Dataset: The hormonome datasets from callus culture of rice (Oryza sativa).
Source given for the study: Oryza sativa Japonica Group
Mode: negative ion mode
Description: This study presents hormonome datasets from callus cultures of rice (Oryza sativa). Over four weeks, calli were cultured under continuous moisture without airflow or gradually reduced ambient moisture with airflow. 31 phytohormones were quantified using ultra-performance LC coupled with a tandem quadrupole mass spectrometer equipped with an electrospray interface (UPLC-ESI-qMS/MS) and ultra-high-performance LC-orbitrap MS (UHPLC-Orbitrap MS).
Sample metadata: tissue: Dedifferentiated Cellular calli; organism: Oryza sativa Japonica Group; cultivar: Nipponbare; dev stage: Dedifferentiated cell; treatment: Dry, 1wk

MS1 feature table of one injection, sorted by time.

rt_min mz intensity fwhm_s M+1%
12.09 263.069 2.2e3 11 -
12.09 269.078 1.4e3 2 -
12.11 269.094 7.3e3 5 -
12.13 263.129 6.1e4 6 -
12.13 263.092 1.6e4 26 -
12.14 269.080 1.9e3 2 -
12.15 269.115 3.2e3 8 -
12.15 269.195 3.0e3 6 -
12.16 263.140 1.6e4 5 -
12.18 269.103 1.8e5 7 -
12.22 269.158 1.5e3 6 -
12.25 262.976 2.3e3 4 -
12.31 263.150 9.6e6 6 -
12.33 263.135 6.4e4 6 -
12.39 269.093 4.0e4 5 -
12.42 269.159 1.4e4 5 -
12.42 269.069 4.1e3 4 -
12.42 269.045 3.3e3 6 -
12.44 263.104 3.6e4 6 -
12.44 269.078 1.2e3 2 -
12.49 269.150 8.7e3 10 -
12.52 269.249 1.3e3 3 -
12.53 263.041 1.8e3 9 -
12.58 269.088 9.2e3 8 -
12.59 263.092 3.6e4 6 -
12.62 263.041 1.2e3 4 -
12.64 262.976 2.4e3 18 -
12.64 269.140 2.7e5 6 -
12.65 263.113 4.0e3 21 -
12.65 263.177 2.4e3 10 -
12.66 263.069 8.2e3 7 -
12.66 263.056 3.5e3 21 -
12.70 269.159 1.6e3 5 -
12.76 262.976 1.7e3 15 -
12.76 269.150 1.4e4 7 -
12.79 263.150 1.3e5 6 -
12.81 269.097 1.4e3 4 -
12.82 269.115 2.6e3 12 -
12.87 263.129 3.0e4 5 -
12.87 263.177 7.2e3 6 -
12.87 263.140 5.3e3 6 -
12.89 263.104 8.1e3 15 -
12.92 269.060 1.8e4 5 -
12.96 269.159 2.9e3 3 -
12.97 263.150 1.5e5 5 -
13.00 269.140 5.5e5 6 -
13.03 269.097 2.3e3 4 -
13.04 262.976 1.1e3 3 -
13.06 269.166 6.9e5 5 -
13.06 263.085 3.3e4 6 -
13.07 263.076 1.4e5 6 -
13.10 269.175 5.9e4 7 -
13.12 263.129 1.2e5 7 -
13.15 269.151 2.6e3 2 -
13.15 269.025 9.6e2 3 -
13.15 263.025 3.0e3 4 -
13.16 269.249 1.1e3 6 -
13.17 262.976 1.2e3 2 -
13.18 263.140 6.7e3 13 -
13.18 269.140 3.6e5 8 -
13.19 263.069 1.9e3 4 -
13.23 263.086 1.3e3 2 -
13.23 262.976 1.1e3 3 -
13.25 269.151 3.3e3 8 -
13.28 268.999 3.8e4 6 -
13.32 269.096 1.3e3 3 -
13.36 269.123 3.0e4 7 -
13.37 269.068 5.4e3 10 -
13.37 269.176 3.4e4 6 -
13.41 263.069 2.9e3 6 -
13.42 263.085 4.1e3 6 -
13.42 269.082 1.6e3 3 -
13.44 263.077 2.0e4 16 -
13.51 268.999 1.5e4 8 -
13.53 269.081 3.1e3 5 -
13.53 263.113 5.0e3 28 -
13.54 269.096 2.3e3 5 -
13.54 263.056 3.5e3 17 -
13.55 269.151 3.6e3 11 -
13.56 262.976 8.7e2 4 -
13.62 269.159 5.3e3 9 -
13.62 263.186 9.1e2 3 -
13.63 263.069 4.1e3 7 -
13.65 269.176 3.6e4 6 -
13.68 263.177 6.4e3 6 -
13.70 262.988 7.9e3 5 -
13.75 269.103 1.4e6 6 -
13.76 263.096 6.9e4 6 -
13.79 263.140 9.2e3 7 -
13.82 269.067 3.1e3 5 -
13.84 269.151 2.2e3 3 -
13.86 269.082 4.4e3 7 -
13.88 263.056 2.4e3 4 -
13.89 269.249 1.1e3 2 -
13.89 263.177 1.7e3 9 -
13.92 269.123 1.2e4 6 -
13.94 269.159 5.0e3 5 -
13.96 263.096 4.2e4 5 -
13.96 269.059 1.9e3 3 -
13.98 269.115 3.1e3 7 -
14.00 269.249 1.1e3 5 -
14.06 263.164 2.3e3 3 -
14.08 268.999 5.8e3 7 -
14.09 263.150 2.0e5 13 -
14.10 269.025 1.4e3 3 -
14.11 269.249 1.2e3 3 -
14.13 263.087 4.1e3 5 -
14.15 263.069 1.1e3 6 -
14.19 269.159 1.7e3 4 -
14.23 263.140 2.4e3 10 -
14.23 269.103 9.5e5 7 -
14.25 263.177 3.5e3 4 -
14.28 269.176 2.6e5 6 -
14.33 263.069 1.6e3 3 -
14.35 263.056 2.3e3 8 -
14.36 269.017 1.5e3 3 -
14.38 269.151 2.5e3 5 -
14.38 269.165 9.6e2 2 -
14.41 263.006 2.1e4 6 -
14.42 269.114 2.1e3 3 -
14.43 263.113 4.2e3 10 -
14.43 268.999 1.8e3 8 -
14.44 269.025 1.2e3 3 -
14.48 269.044 7.8e3 5 -
14.49 269.083 1.2e3 3 -
14.52 209.155 3.4e3 4 -
14.54 214.088 2.0e3 5 -
14.54 214.063 1.4e3 4 -
14.58 214.003 1.5e3 6 -
14.61 214.117 8.1e5 6 -
14.63 214.131 3.0e3 4 -
14.63 214.081 2.1e3 6 -
14.66 214.153 8.8e3 3 -
14.67 209.057 1.7e3 7 -
14.67 209.155 1.1e3 5 -
14.69 214.145 2.3e6 7 -
14.70 208.940 1.3e3 10 -
14.71 214.181 3.2e3 2 -
14.71 214.088 2.4e3 3 -
14.80 214.088 1.4e3 3 -
14.87 209.155 2.8e3 7 -
14.88 209.101 1.2e4 8 -
14.92 209.067 1.1e4 149 -
14.92 214.109 5.1e4 17 -
15.01 214.072 2.5e3 10 -
15.01 214.063 1.9e3 9 -
15.03 208.940 2.1e3 8 -
15.04 214.080 1.5e3 19 -
15.08 209.082 3.0e4 11 -
15.14 214.117 3.6e5 7 -
15.18 214.149 4.1e5 5 -
15.22 209.119 5.9e4 9 -
15.25 209.093 1.7e4 8 -
15.30 208.985 1.8e3 13 -
15.31 214.080 8.1e2 3 -
15.35 209.101 1.2e3 5 -
15.35 214.063 1.7e3 10 -
15.36 209.155 1.9e3 6 -
15.39 214.080 1.7e3 3 -
15.40 209.020 7.6e2 3 -
15.41 214.091 2.5e3 8 -
15.45 209.057 1.8e3 28 -
15.48 214.087 2.9e3 7 -
15.51 209.155 1.9e3 10 -
15.56 214.063 1.5e3 23 -
15.58 209.014 1.0e3 3 -
15.63 214.003 1.8e3 12 -
15.66 209.020 6.6e2 3 -
15.72 214.081 9.9e2 4 -
15.73 209.155 1.1e3 9 -
15.77 214.109 4.5e3 83 -
15.78 214.003 2.3e3 4 -
15.79 214.036 1.4e3 3 -
15.80 208.985 2.1e3 14 -
15.80 214.081 9.4e2 3 -
15.82 209.009 3.6e3 84 -
15.86 208.985 1.6e3 12 -
15.90 214.036 9.4e2 2 -
15.91 209.102 4.5e4 7 -
15.92 214.063 1.9e3 6 -
15.93 209.155 1.5e3 3 -
15.97 209.050 1.0e3 3 -
15.98 214.081 8.4e2 3 -
16.00 214.072 1.7e3 15 -
16.04 209.014 9.3e2 3 -
16.09 214.003 1.4e3 9 -
16.11 209.082 3.9e5 7 -
16.12 209.101 1.1e5 8 -
16.15 208.985 1.2e3 6 -
16.21 208.985 1.9e3 2 -
16.28 214.063 1.6e3 12 -
16.29 209.155 1.5e3 16 -
16.31 214.003 1.5e3 4 -
16.32 214.036 7.8e2 2 -
16.35 214.088 2.1e3 9 -
16.38 209.046 6.2e3 149 -
16.38 214.036 9.4e2 3 -
16.40 214.003 1.6e3 5 -
16.43 209.014 1.2e3 6 -
16.45 214.145 2.7e5 9 -
